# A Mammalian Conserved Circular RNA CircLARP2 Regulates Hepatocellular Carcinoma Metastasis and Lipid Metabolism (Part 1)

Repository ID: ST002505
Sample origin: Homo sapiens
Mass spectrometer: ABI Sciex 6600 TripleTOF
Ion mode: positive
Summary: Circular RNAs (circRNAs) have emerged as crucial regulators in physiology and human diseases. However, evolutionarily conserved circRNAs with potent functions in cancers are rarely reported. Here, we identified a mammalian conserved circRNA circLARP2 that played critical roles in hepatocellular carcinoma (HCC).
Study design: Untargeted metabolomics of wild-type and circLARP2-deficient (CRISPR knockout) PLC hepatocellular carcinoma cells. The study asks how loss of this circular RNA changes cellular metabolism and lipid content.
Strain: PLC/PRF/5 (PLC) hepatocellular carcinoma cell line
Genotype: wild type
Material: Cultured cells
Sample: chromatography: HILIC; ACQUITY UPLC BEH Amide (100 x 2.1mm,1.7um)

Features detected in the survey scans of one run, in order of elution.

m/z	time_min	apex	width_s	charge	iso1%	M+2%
624.420	0.45	4.8e3	3	-	-	-
784.523	0.45	4.0e3	3	-	-	-
471.230	0.45	3.0e3	3	-	-	-
371.317	0.45	2.8e3	3	-	-	-
417.253	0.46	1.7e4	3	-	-	-
873.398	0.46	1.6e4	3	-	-	-
167.033	0.46	1.4e4	3	-	-	-
487.332	0.46	1.2e4	3	-	-	-
223.064	0.46	1.0e4	3	-	-	-
308.043	0.46	9.7e3	5	-	-	-
823.484	0.46	8.5e3	3	-	-	-
639.308	0.46	8.1e3	3	-	-	-
113.133	0.46	7.6e3	3	-	-	-
368.387	0.46	6.8e3	3	-	-	-
413.268	0.46	6.7e3	3	-	-	-
581.236	0.46	4.9e3	4	-	-	-
163.112	0.46	4.6e3	6	-	-	-
579.532	0.46	2.6e3	5	-	-	-
116.052	0.47	1.9e4	3	-	-	-
301.139	0.47	1.0e4	4	-	-	-
121.027	0.47	8.8e3	3	-	-	-
240.957	0.47	8.6e3	3	-	-	-
339.211	0.47	7.3e3	3	-	-	-
822.477	0.47	7.1e3	5	-	-	-
103.955	0.47	6.6e3	5	-	-	-
144.980	0.47	4.9e3	5	-	-	-
105.952	0.47	4.4e3	4	-	-	-
310.041	0.47	4.3e3	4	-	-	-
403.234	0.47	4.3e3	5	-	-	-
221.153	0.47	3.4e3	3	-	-	-
297.078	0.47	2.5e3	4	-	-	-
484.467	0.49	1.4e4	3	-	-	-
526.515	0.49	9.8e3	3	-	-	-
363.982	0.49	8.5e3	5	-	-	-
148.023	0.49	8.2e3	4	-	-	-
537.532	0.49	6.5e3	4	-	-	-
330.948	0.49	6.1e3	3	-	-	-
88.021	0.49	5.0e3	4	-	-	-
444.379	0.49	3.8e3	3	-	-	-
303.304	0.50	2.1e4	2	-	-	-
181.158	0.50	2.0e4	2	-	-	-
422.319	0.50	1.6e4	3	-	-	-
408.303	0.50	1.5e4	2	-	-	-
250.176	0.50	1.3e4	5	-	-	-
254.209	0.50	1.3e4	3	-	-	-
212.171	0.50	9.6e3	3	-	-	-
434.306	0.50	8.9e3	3	-	-	-
411.382	0.50	5.9e3	3	-	-	-
161.132	0.50	4.8e3	6	-	-	-
449.342	0.50	4.3e3	3	-	-	-
173.080	0.51	2.2e4	4	-	-	-
334.309	0.51	2.2e4	4	-	-	-
685.432	0.51	2.2e4	4	-	-	-
163.147	0.51	2.1e4	3	-	-	-
189.109	0.51	1.9e4	3	-	-	-
335.295	0.51	1.7e4	3	-	-	-
153.090	0.51	1.5e4	3	-	-	-
319.188	0.51	1.3e4	2	-	-	-
351.180	0.51	1.3e4	3	-	-	-
312.322	0.51	1.2e4	3	-	-	-
125.096	0.51	1.2e4	3	-	-	-
170.153	0.51	1.1e4	3	-	-	-
151.148	0.51	1.0e4	4	-	-	-
81.070	0.51	1.0e4	4	-	-	-
91.053	0.51	9.6e3	5	-	-	-
149.131	0.51	9.3e3	4	-	-	-
395.358	0.51	9.3e3	2	-	-	-
272.222	0.51	8.2e3	3	-	-	-
147.115	0.51	7.6e3	3	-	-	-
238.958	0.51	6.6e3	3	-	-	-
107.084	0.51	6.5e3	4	-	-	-
184.168	0.51	6.2e3	4	-	-	-
121.101	0.51	5.8e3	6	-	-	-
128.105	0.51	5.6e3	3	-	-	-
111.079	0.51	5.4e3	4	-	-	-
158.152	0.51	5.2e3	3	-	-	-
441.337	0.51	4.9e3	4	-	-	-
105.069	0.51	4.7e3	5	-	-	-
356.351	0.52	1.9e4	2	-	-	-
245.225	0.52	1.7e4	6	-	-	-
142.122	0.52	1.6e4	3	-	-	-
171.101	0.52	1.6e4	3	-	-	-
383.312	0.52	1.4e4	2	-	-	-
188.127	0.52	1.4e4	3	-	-	-
170.117	0.52	1.4e4	3	-	-	-
221.226	0.52	1.3e4	4	-	-	-
95.085	0.52	1.2e4	5	-	-	-
123.116	0.52	1.2e4	4	-	-	-
165.164	0.52	9.2e3	3	-	-	-
135.117	0.52	8.1e3	5	-	-	-
312.249	0.52	7.5e3	6	-	-	-
156.137	0.52	6.6e3	4	-	-	-
97.101	0.52	5.5e3	3	-	-	-
93.069	0.52	2.9e3	3	-	-	-
353.262	0.53	1.7e4	4	-	-	-
316.284	0.53	1.6e4	3	1	31	-
424.359	0.53	1.0e4	3	-	-	-
438.382	0.53	8.1e3	4	-	-	-
320.253	0.53	7.3e3	3	-	-	-
228.232	0.53	6.7e3	6	-	-	-
